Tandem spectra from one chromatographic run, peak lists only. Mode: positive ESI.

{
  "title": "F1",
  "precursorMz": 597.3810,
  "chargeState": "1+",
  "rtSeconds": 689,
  "data": {"297.310": 17, "307.328": 22, "341.394": 30, "342.248": 16, "351.145": 18, "355.331": 18, "356.134": 19, "385.201": 24, "426.281": 16, "450.382": 15, "474.853": 22, "495.206": 16, "515.193": 22, "516.248": 15, "521.537": 32, "524.905": 17, "534.197": 51, "537.576": 15, "539.827": 16, "541.388": 21, "551.237": 28, "552.507": 100, "553.892": 16, "561.893": 22, "565.722": 15, "578.762": 43, "579.492": 94, "580.323": 41}
}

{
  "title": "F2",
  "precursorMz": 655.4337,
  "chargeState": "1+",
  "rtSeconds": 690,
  "data": {"157.126": 3, "253.078": 3, "341.378": 3, "369.267": 3, "370.084": 2, "371.324": 6, "452.348": 3, "470.357": 5, "483.438": 2, "516.255": 2, "543.278": 6, "545.325": 100, "551.483": 2, "567.344": 2, "574.612": 2, "582.349": 4, "595.464": 7, "596.610": 13, "597.420": 48, "599.284": 60, "600.305": 6, "607.311": 7, "610.073": 6, "610.712": 5, "614.036": 2, "625.401": 2, "637.314": 24, "638.254": 6}
}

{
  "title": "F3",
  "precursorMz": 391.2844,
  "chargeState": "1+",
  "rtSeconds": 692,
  "data": {"113.100": 40, "148.983": 99, "167.006": 18, "260.986": 24, "279.115": 100, "317.310": 1, "328.302": 1, "331.392": 1, "335.181": 1, "345.415": 2, "346.367": 2, "349.217": 1, "355.343": 2, "373.264": 7, "374.281": 1}
}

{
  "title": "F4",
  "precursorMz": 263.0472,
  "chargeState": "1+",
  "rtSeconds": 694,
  "data": {"121.125": 6, "123.145": 3, "129.110": 2, "131.067": 3, "133.092": 4, "137.106": 4, "139.151": 2, "147.031": 3, "151.182": 7, "161.839": 3, "165.095": 9, "177.142": 2, "179.145": 2, "181.164": 5, "189.159": 18, "191.176": 5, "193.037": 11, "203.262": 2, "205.051": 3, "207.237": 5, "220.982": 14, "222.013": 12, "227.225": 5, "228.146": 2, "232.785": 5, "244.226": 5, "245.297": 100, "246.057": 11}
}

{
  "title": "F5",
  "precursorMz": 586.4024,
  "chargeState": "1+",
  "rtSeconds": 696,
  "data": {"201.198": 7, "245.170": 10, "362.403": 6, "371.269": 4, "377.284": 4, "386.452": 5, "393.268": 5, "431.350": 26, "434.905": 6, "435.522": 14, "470.194": 8, "477.407": 5, "481.486": 9, "487.408": 100, "489.558": 5, "493.504": 5, "505.998": 5, "523.439": 40, "524.293": 6, "526.448": 28, "527.355": 6, "528.140": 5, "541.372": 41, "551.510": 12, "554.349": 6, "568.825": 47, "569.600": 84, "578.283": 6}
}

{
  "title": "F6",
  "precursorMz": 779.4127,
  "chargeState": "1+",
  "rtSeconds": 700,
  "data": {"185.036": 19, "187.087": 14, "199.122": 3, "256.155": 3, "331.186": 100, "331.898": 7, "573.308": 2, "593.264": 2, "647.372": 7, "747.485": 3, "761.611": 2}
}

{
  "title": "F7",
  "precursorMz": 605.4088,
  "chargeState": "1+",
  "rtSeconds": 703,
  "data": {"265.264": 4, "267.169": 2, "321.367": 1, "361.262": 1, "480.573": 1, "542.387": 3, "545.293": 2, "546.425": 17, "547.415": 100, "560.518": 3, "587.179": 1, "588.291": 2}
}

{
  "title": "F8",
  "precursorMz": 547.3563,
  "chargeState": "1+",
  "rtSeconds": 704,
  "data": {"165.059": 1, "169.104": 2, "208.027": 2, "217.178": 1, "361.299": 4, "362.427": 14, "405.409": 6, "417.671": 2, "442.282": 3, "445.089": 2, "449.226": 2, "487.345": 9, "488.336": 4, "489.408": 2, "491.284": 2, "500.052": 3, "502.261": 100, "503.248": 3, "504.219": 2, "504.868": 2, "511.250": 2, "515.214": 6, "529.340": 40, "530.348": 4, "538.943": 4, "539.622": 2, "541.100": 2, "547.351": 14}
}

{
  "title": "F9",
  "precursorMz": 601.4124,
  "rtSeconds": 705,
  "data": {"198.927": 5, "221.027": 3, "263.254": 3, "297.305": 4, "358.157": 3, "359.226": 4, "450.352": 11, "451.093": 10, "452.169": 38, "487.241": 4, "495.361": 3, "497.395": 4, "502.332": 5, "503.414": 10, "509.222": 100, "518.944": 8, "520.510": 5, "523.142": 4, "538.419": 6, "543.359": 3, "545.253": 7, "555.728": 15, "556.418": 29, "565.318": 5, "568.175": 4, "569.288": 3, "583.260": 26, "584.429": 70}
}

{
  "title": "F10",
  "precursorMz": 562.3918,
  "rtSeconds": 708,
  "data": {"147.191": 8, "175.166": 7, "195.153": 6, "205.037": 10, "327.006": 7, "341.018": 8, "385.122": 9, "430.349": 6, "432.330": 14, "449.227": 38, "463.935": 9, "470.284": 6, "474.267": 13, "481.512": 7, "485.012": 8, "487.385": 25, "488.241": 5, "499.322": 32, "502.227": 22, "503.666": 12, "504.348": 18, "505.221": 6, "517.240": 100, "517.882": 7, "526.291": 16, "530.305": 13, "544.458": 36, "545.368": 87}
}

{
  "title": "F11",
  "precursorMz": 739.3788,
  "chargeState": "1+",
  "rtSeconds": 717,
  "data": {"371.117": 13, "401.455": 20, "405.186": 16, "423.953": 13, "488.368": 12, "495.602": 14, "514.484": 12, "532.440": 19, "536.379": 15, "545.324": 42, "554.526": 26, "598.382": 20, "614.317": 14, "623.567": 19, "625.486": 28, "632.878": 17, "641.617": 54, "651.417": 15, "652.467": 25, "666.495": 15, "676.330": 15, "680.216": 34, "686.602": 15, "693.675": 24, "694.479": 20, "695.145": 27, "696.444": 32, "721.733": 100}
}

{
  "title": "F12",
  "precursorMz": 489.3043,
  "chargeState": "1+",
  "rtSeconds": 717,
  "data": {"108.889": 2, "137.962": 2, "152.983": 2, "156.145": 2, "225.832": 2, "230.229": 2, "319.112": 5, "320.113": 14, "321.116": 14, "375.173": 10, "376.176": 65, "377.178": 100, "432.239": 4, "433.241": 13, "443.301": 2, "484.833": 2}
}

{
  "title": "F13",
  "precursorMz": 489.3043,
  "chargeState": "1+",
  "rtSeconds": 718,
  "data": {"375.241": 1, "376.284": 7, "377.196": 14, "431.253": 3, "432.317": 32, "433.297": 100, "434.114": 1, "471.173": 1, "472.228": 1}
}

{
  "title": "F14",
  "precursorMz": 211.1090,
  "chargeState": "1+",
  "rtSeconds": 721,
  "data": {"81.073": 6, "83.067": 2, "98.978": 4, "109.120": 2, "115.111": 2, "118.970": 1, "123.034": 4, "127.053": 5, "129.161": 1, "137.039": 1, "139.117": 2, "141.144": 4, "146.947": 4, "148.948": 2, "151.056": 7, "151.884": 1, "153.106": 4, "154.980": 23, "165.169": 32, "167.048": 2, "169.075": 8, "169.924": 6, "175.124": 9, "183.141": 8, "193.114": 100, "194.190": 1}
}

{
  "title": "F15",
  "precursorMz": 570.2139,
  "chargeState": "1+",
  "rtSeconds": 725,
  "data": {"181.109": 3, "221.791": 2, "227.235": 5, "245.246": 5, "251.212": 2, "293.276": 4, "311.223": 6, "349.416": 2, "357.265": 2, "371.209": 2, "385.251": 60, "386.159": 3, "391.383": 5, "449.082": 32, "450.106": 2, "461.439": 3, "464.360": 2, "465.258": 11, "483.468": 5, "489.379": 5, "494.449": 2, "507.388": 9, "510.213": 4, "514.289": 4, "525.347": 38, "535.204": 2, "552.393": 100, "553.317": 49}
}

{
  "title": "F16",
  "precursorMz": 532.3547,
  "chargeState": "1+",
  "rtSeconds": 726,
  "data": {"319.109": 5, "375.172": 100, "431.235": 77, "487.297": 30, "532.355": 5}
}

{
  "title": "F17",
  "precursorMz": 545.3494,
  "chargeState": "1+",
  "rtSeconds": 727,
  "data": {"99.046": 14, "215.133": 30, "221.237": 7, "271.087": 34, "297.172": 6, "319.359": 22, "358.830": 22, "365.678": 9, "370.344": 22, "374.316": 22, "415.355": 17, "454.456": 31, "462.927": 17, "464.453": 20, "473.493": 12, "482.461": 40, "485.338": 27, "501.423": 24, "527.624": 100, "528.570": 22}
}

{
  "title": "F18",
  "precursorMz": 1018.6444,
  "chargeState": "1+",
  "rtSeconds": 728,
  "data": {"531.307": 29, "532.485": 46, "540.260": 8, "545.393": 17, "554.424": 21, "618.319": 19, "698.036": 30, "732.948": 12, "735.938": 22, "836.268": 11, "856.563": 29, "866.537": 6, "878.514": 100, "882.721": 4, "906.688": 11, "912.883": 18, "917.861": 16, "927.562": 9, "931.645": 55, "952.326": 15, "955.603": 23, "956.885": 13, "957.740": 22, "974.706": 26, "982.431": 25, "990.608": 14, "1000.642": 8, "1001.591": 25}
}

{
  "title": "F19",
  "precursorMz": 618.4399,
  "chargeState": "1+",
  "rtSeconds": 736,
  "data": {"132.061": 8, "279.189": 4, "291.325": 8, "335.297": 5, "379.272": 3, "447.343": 4, "485.331": 2, "519.351": 4, "519.954": 3, "520.559": 4, "529.403": 3, "531.250": 3, "542.522": 4, "543.468": 4, "544.469": 3, "545.477": 4, "546.425": 10, "555.470": 18, "559.321": 12, "560.490": 40, "561.362": 3, "573.465": 100, "574.460": 3, "575.388": 5, "583.458": 5, "586.792": 3, "600.462": 24, "601.322": 13}
}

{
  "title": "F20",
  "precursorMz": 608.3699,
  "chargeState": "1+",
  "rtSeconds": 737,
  "data": {"266.235": 7, "267.282": 9, "337.220": 7, "364.353": 9, "423.498": 9, "454.738": 8, "465.354": 13, "473.690": 10, "503.164": 17, "504.254": 11, "507.400": 17, "508.357": 9, "510.487": 15, "516.370": 8, "519.411": 11, "527.489": 12, "545.410": 15, "550.342": 23, "552.249": 13, "553.242": 24, "555.459": 8, "561.517": 10, "563.417": 22, "564.323": 8, "567.393": 8, "572.081": 14, "590.425": 100, "591.409": 40}
}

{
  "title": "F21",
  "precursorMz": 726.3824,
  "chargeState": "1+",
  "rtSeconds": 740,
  "data": {"313.176": 19, "335.238": 20, "363.205": 27, "509.301": 19, "540.361": 26, "541.579": 48, "550.517": 23, "569.037": 19, "579.117": 30, "584.689": 44, "598.296": 21, "606.755": 29, "628.572": 60, "631.241": 35, "640.588": 19, "649.049": 29, "662.235": 24, "663.737": 44, "667.809": 58, "668.641": 83, "671.028": 20, "681.278": 100, "685.403": 25, "690.220": 29, "704.819": 21, "707.791": 32, "708.547": 85, "709.370": 18}
}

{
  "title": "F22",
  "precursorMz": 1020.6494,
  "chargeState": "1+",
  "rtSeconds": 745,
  "data": {"532.597": 22, "533.290": 7, "549.476": 11, "578.360": 43, "597.654": 28, "599.209": 18, "603.627": 32, "612.041": 19, "653.119": 15, "691.651": 19, "862.450": 26, "880.614": 20, "888.196": 41, "899.492": 28, "901.543": 26, "914.935": 14, "919.155": 27, "935.331": 12, "940.362": 28, "941.705": 45, "954.336": 17, "958.618": 35, "967.065": 43, "976.432": 37, "984.540": 17, "992.184": 27, "1002.037": 12, "1003.094": 100}
}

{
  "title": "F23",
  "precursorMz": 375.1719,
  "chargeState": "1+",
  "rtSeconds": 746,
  "data": {"263.047": 49, "319.109": 100, "375.172": 51}
}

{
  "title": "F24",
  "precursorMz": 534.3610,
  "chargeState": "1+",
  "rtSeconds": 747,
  "data": {"111.111": 2, "135.122": 2, "135.952": 2, "211.102": 2, "247.093": 2, "287.886": 2, "321.116": 3, "375.172": 20, "376.176": 77, "377.178": 100, "390.717": 2, "431.235": 4, "432.238": 43, "433.241": 99, "488.297": 4, "489.303": 44, "534.360": 10}
}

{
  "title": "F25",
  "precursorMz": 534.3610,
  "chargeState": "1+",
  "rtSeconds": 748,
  "data": {"431.273": 2, "432.241": 11, "433.270": 18, "487.484": 2, "488.367": 24, "489.316": 100, "490.289": 2}
}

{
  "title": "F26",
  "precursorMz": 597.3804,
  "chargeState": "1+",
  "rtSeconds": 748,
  "data": {"300.124": 15, "311.997": 11, "355.216": 30, "403.376": 11, "426.219": 29, "442.256": 12, "449.100": 65, "450.200": 23, "453.008": 11, "454.223": 28, "456.371": 11, "462.168": 14, "479.101": 31, "494.318": 19, "498.247": 14, "524.421": 15, "525.453": 14, "534.234": 35, "535.300": 16, "537.374": 15, "539.080": 28, "541.247": 13, "551.552": 14, "552.294": 100, "553.176": 51, "561.448": 33, "579.397": 92, "580.633": 20}
}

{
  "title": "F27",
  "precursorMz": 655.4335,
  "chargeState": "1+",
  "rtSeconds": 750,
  "data": {"259.213": 1, "369.192": 3, "371.407": 2, "470.435": 2, "531.458": 1, "543.270": 7, "544.467": 1, "545.363": 21, "595.070": 1, "597.404": 10, "599.287": 100, "600.236": 14, "607.276": 2, "610.451": 2, "637.382": 3, "638.373": 1}
}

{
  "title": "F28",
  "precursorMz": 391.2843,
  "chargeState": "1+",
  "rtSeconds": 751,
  "data": {"71.093": 15, "113.057": 40, "148.934": 100, "167.010": 21, "248.151": 1, "259.221": 2, "260.978": 22, "279.085": 94, "279.964": 3, "331.178": 2, "335.163": 20, "345.390": 1, "346.321": 3, "347.189": 1, "373.281": 5, "374.379": 1}
}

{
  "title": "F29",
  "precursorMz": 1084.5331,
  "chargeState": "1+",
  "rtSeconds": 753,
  "data": {"376.431": 21, "509.519": 14, "532.255": 14, "536.603": 23, "598.447": 20, "738.153": 19, "756.532": 26, "886.388": 18, "922.678": 17, "923.704": 33, "933.617": 17, "938.190": 19, "944.350": 21, "951.352": 18, "969.025": 21, "976.801": 28, "979.418": 28, "980.740": 19, "981.571": 28, "995.511": 41, "1008.545": 33, "1011.653": 25, "1026.580": 100, "1040.385": 16, "1041.964": 15, "1048.055": 15, "1052.724": 20, "1066.591": 53}
}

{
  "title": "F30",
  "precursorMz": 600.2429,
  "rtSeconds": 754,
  "data": {"100.111": 1, "101.987": 1, "114.091": 5, "133.085": 2, "203.808": 2, "211.012": 1, "212.968": 1, "257.839": 1, "292.231": 1, "305.842": 1, "308.742": 1, "337.027": 2, "343.861": 1, "361.263": 1, "371.283": 1, "375.162": 2, "393.086": 68, "394.090": 4, "395.094": 6, "431.223": 2, "449.149": 100, "450.151": 5, "451.155": 11, "472.392": 1, "544.179": 8, "600.240": 44}
}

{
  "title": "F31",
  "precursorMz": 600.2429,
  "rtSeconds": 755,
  "data": {"313.351": 1, "351.223": 1, "393.235": 2, "415.391": 1, "431.457": 1, "449.162": 100, "450.161": 9, "451.195": 16, "487.425": 3, "488.298": 1, "494.208": 34, "495.215": 5, "496.253": 4, "519.480": 1, "537.390": 4, "540.271": 3, "542.375": 1, "544.267": 9, "554.051": 4, "555.214": 29, "556.371": 1, "582.365": 4, "583.550": 11}
}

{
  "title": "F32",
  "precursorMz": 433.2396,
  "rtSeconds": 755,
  "data": {"98.984": 100, "118.893": 1, "128.968": 2, "149.022": 2, "172.977": 1, "186.995": 2, "205.020": 1, "208.953": 23, "210.950": 33, "212.946": 5, "247.916": 2, "290.207": 1, "299.174": 2, "320.113": 7, "320.920": 4, "321.114": 13, "322.914": 2, "337.324": 1, "338.765": 1, "376.175": 17, "377.089": 2, "377.178": 51, "405.345": 1, "431.224": 2}
}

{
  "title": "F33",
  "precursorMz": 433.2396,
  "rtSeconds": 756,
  "data": {"127.067": 1, "141.038": 2, "210.905": 2, "268.942": 1, "275.183": 3, "289.207": 3, "293.222": 1, "318.905": 2, "319.854": 1, "320.906": 18, "321.894": 2, "322.906": 14, "375.229": 2, "376.171": 30, "377.174": 100, "377.970": 3, "388.261": 3, "415.334": 6, "416.267": 2, "424.898": 1}
}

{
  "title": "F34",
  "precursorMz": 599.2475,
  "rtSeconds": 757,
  "data": {"146.109": 4, "219.173": 8, "231.875": 5, "252.813": 5, "253.716": 5, "260.993": 7, "313.117": 6, "337.022": 11, "338.028": 6, "393.086": 60, "394.090": 90, "449.149": 34, "450.152": 100, "518.960": 5, "543.189": 9, "572.092": 8}
}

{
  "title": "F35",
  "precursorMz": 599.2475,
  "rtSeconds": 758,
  "data": {"264.228": 3, "313.286": 4, "381.337": 2, "394.246": 4, "449.212": 38, "450.149": 100, "470.268": 7, "487.225": 4, "488.345": 2, "490.144": 3, "494.306": 8, "495.200": 36, "498.254": 4, "518.491": 2, "526.344": 2, "536.460": 2, "539.522": 2, "540.972": 3, "541.589": 2, "543.268": 20, "544.267": 11, "553.487": 8, "554.393": 38, "572.027": 2, "581.237": 7, "582.220": 3, "583.175": 2, "590.922": 3}
}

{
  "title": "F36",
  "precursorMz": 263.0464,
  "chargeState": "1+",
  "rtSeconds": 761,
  "data": {"95.062": 1, "97.051": 5, "99.106": 3, "104.965": 3, "113.040": 2, "126.129": 4, "127.022": 3, "128.946": 4, "135.093": 5, "146.115": 5, "147.170": 7, "150.999": 6, "163.122": 3, "166.139": 5, "175.119": 9, "178.033": 5, "189.206": 8, "193.121": 3, "203.130": 4, "216.168": 10, "220.811": 25, "227.125": 4, "245.132": 100, "246.295": 7}
}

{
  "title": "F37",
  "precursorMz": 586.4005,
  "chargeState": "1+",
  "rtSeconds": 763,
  "data": {"123.021": 2, "205.094": 2, "241.029": 2, "245.235": 2, "262.106": 2, "349.404": 2, "364.864": 3, "408.348": 2, "423.295": 4, "431.230": 13, "440.422": 2, "475.382": 2, "481.263": 3, "487.286": 100, "495.353": 2, "505.503": 3, "509.383": 3, "510.373": 2, "511.846": 3, "523.433": 16, "525.124": 4, "526.196": 19, "527.363": 6, "528.284": 5, "541.393": 15, "545.272": 15, "568.273": 16, "569.444": 22}
}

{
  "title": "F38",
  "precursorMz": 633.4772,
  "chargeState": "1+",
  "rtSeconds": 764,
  "data": {"95.084": 3, "104.106": 3, "104.868": 3, "109.101": 3, "115.121": 3, "128.107": 6, "146.117": 4, "177.134": 3, "282.966": 3, "308.898": 3, "371.161": 7, "417.260": 3, "426.117": 5, "431.211": 3, "479.738": 3, "481.183": 3, "482.179": 9, "488.161": 20, "506.171": 3, "527.190": 5, "531.205": 16, "532.207": 3, "543.221": 8, "545.244": 7, "555.187": 7, "561.227": 44, "570.213": 8, "588.275": 100}
}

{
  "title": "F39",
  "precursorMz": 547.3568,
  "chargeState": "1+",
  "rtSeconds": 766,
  "data": {"133.086": 23, "138.959": 10, "150.192": 12, "177.031": 32, "199.121": 10, "203.143": 65, "216.093": 10, "216.098": 10, "218.165": 31, "274.015": 11, "375.160": 30, "405.316": 100, "446.215": 22, "493.360": 12, "494.600": 12, "502.280": 36}
}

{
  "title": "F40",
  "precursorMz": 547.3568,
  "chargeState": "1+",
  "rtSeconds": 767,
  "data": {"176.926": 1, "361.365": 2, "362.227": 5, "404.361": 1, "405.402": 8, "432.169": 1, "446.242": 1, "465.183": 1, "484.381": 2, "487.255": 7, "488.225": 4, "489.372": 4, "501.101": 3, "502.247": 100, "502.934": 6, "515.256": 2, "529.276": 16, "530.406": 26, "538.347": 4, "538.976": 3}
}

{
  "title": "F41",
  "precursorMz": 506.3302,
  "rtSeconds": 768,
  "data": {"95.868": 3, "102.071": 3, "177.877": 3, "288.852": 3, "311.010": 3, "354.018": 3, "355.770": 3, "359.659": 3, "375.174": 7, "376.175": 53, "377.179": 69, "388.731": 3, "432.239": 33, "433.241": 100, "444.351": 3, "444.383": 3, "455.907": 4, "458.368": 3, "489.304": 66}
}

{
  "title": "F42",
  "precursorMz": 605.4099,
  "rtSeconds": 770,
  "data": {"267.314": 1, "361.396": 2, "542.389": 1, "545.429": 2, "546.440": 20, "547.406": 100, "549.473": 1, "559.546": 1, "560.418": 6, "587.357": 2, "588.425": 2}
}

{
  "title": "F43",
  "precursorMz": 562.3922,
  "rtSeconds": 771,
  "data": {"179.125": 6, "336.258": 5, "405.282": 6, "419.396": 5, "439.310": 6, "441.696": 5, "443.155": 9, "454.469": 5, "461.284": 7, "471.282": 6, "474.313": 5, "481.364": 20, "483.970": 6, "485.095": 7, "487.244": 16, "489.519": 15, "499.326": 23, "502.727": 10, "504.337": 13, "506.206": 9, "517.238": 100, "518.148": 9, "519.001": 6, "525.049": 6, "526.242": 14, "527.258": 6, "544.339": 49, "545.388": 21}
}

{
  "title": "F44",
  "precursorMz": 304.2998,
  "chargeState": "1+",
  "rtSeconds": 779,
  "data": {"113.056": 4, "149.058": 5, "158.972": 5, "166.150": 5, "177.110": 6, "179.112": 8, "189.879": 7, "200.083": 6, "202.916": 11, "207.068": 6, "210.934": 7, "212.223": 100, "233.023": 7, "241.102": 20, "241.895": 5, "243.927": 7, "245.021": 5, "246.942": 22, "248.080": 6, "251.238": 7, "259.104": 49, "260.033": 11, "262.217": 13, "263.144": 14, "269.117": 12, "276.124": 9, "286.116": 49, "287.160": 99}
}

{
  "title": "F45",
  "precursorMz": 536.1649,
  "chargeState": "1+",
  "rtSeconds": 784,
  "data": {"147.066": 5, "149.045": 58, "167.055": 11, "221.084": 14, "223.063": 9, "225.042": 5, "239.094": 7, "281.051": 80, "283.031": 1, "297.082": 1, "299.062": 100, "326.965": 8, "341.018": 11, "344.976": 26, "355.071": 2, "359.029": 15, "399.003": 1, "415.037": 41}
}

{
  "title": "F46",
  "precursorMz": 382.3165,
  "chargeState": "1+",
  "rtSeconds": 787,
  "data": {"87.109": 1, "101.117": 1, "103.027": 100, "123.940": 1, "156.084": 2, "175.097": 35, "196.161": 1, "238.207": 2, "245.255": 2, "271.258": 2, "276.078": 2, "308.257": 1, "315.914": 2, "319.281": 5, "321.933": 1, "323.005": 2, "323.988": 1, "324.952": 2, "326.255": 2, "327.083": 1, "337.224": 51, "338.129": 3, "340.105": 2, "341.062": 2, "346.328": 6, "347.378": 3, "364.283": 17, "365.313": 9}
}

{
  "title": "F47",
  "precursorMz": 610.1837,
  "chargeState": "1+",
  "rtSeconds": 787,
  "data": {"149.045": 17, "167.055": 3, "221.084": 27, "225.043": 2, "239.094": 13, "266.999": 5, "281.051": 16, "285.009": 29, "299.062": 18, "326.966": 1, "339.037": 1, "344.976": 5, "355.069": 100, "400.984": 11, "415.036": 9, "418.995": 6, "425.327": 3, "489.054": 2}
}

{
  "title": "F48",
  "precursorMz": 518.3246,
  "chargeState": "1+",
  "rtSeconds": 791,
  "data": {"183.987": 21, "184.839": 2, "437.381": 1, "455.202": 6, "458.269": 3, "459.289": 4, "460.292": 1, "463.502": 1, "472.369": 4, "473.309": 16, "500.287": 100, "501.266": 33}
}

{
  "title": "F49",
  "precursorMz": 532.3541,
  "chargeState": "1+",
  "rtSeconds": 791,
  "data": {"319.109": 4, "375.172": 100, "431.235": 77, "487.297": 25, "532.355": 5}
}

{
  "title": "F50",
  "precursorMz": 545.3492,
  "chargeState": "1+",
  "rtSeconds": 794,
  "data": {"184.046": 15, "206.096": 20, "252.303": 13, "355.197": 15, "363.444": 12, "392.351": 11, "407.668": 12, "413.335": 13, "427.255": 13, "447.381": 19, "458.313": 76, "464.132": 10, "466.084": 27, "469.149": 15, "470.209": 18, "481.431": 16, "482.338": 29, "485.659": 15, "487.315": 38, "489.423": 12, "500.397": 55, "501.415": 11, "503.474": 16, "514.470": 15, "526.595": 30, "527.386": 100, "528.422": 11, "536.890": 11}
}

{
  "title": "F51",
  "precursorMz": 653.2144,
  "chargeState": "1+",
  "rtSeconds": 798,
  "data": {"171.031": 10, "185.088": 15, "267.305": 16, "275.026": 13, "295.288": 12, "309.195": 11, "339.397": 12, "341.386": 14, "342.236": 22, "369.261": 21, "393.212": 10, "425.331": 24, "456.223": 10, "465.150": 11, "468.474": 81, "532.219": 21, "547.065": 10, "566.285": 11, "577.401": 20, "590.611": 15, "593.403": 15, "595.378": 45, "597.147": 25, "607.227": 24, "609.860": 10, "634.826": 20, "635.567": 100, "636.671": 19}
}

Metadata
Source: Mus musculus
MS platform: LTQ Orbitrap Velos Pro
Preparation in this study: Lung homogenized in ammonium bicarbonate; MPLEx chloroform/methanol extraction, lipid (organic) phase analysed by LC-MS/MS on LTQ Orbitrap Velos Pro, positive mode.
Study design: Lipidomics of mouse lung after infection with wild-type or mutant H7N9 influenza virus, compared with mock inoculation. Lungs were collected at 1, 2, 4 and 7 days after infection with about 5 biological replicates per group.
Time: 1 days
Method: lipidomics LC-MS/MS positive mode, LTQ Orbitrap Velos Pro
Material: lung
Study: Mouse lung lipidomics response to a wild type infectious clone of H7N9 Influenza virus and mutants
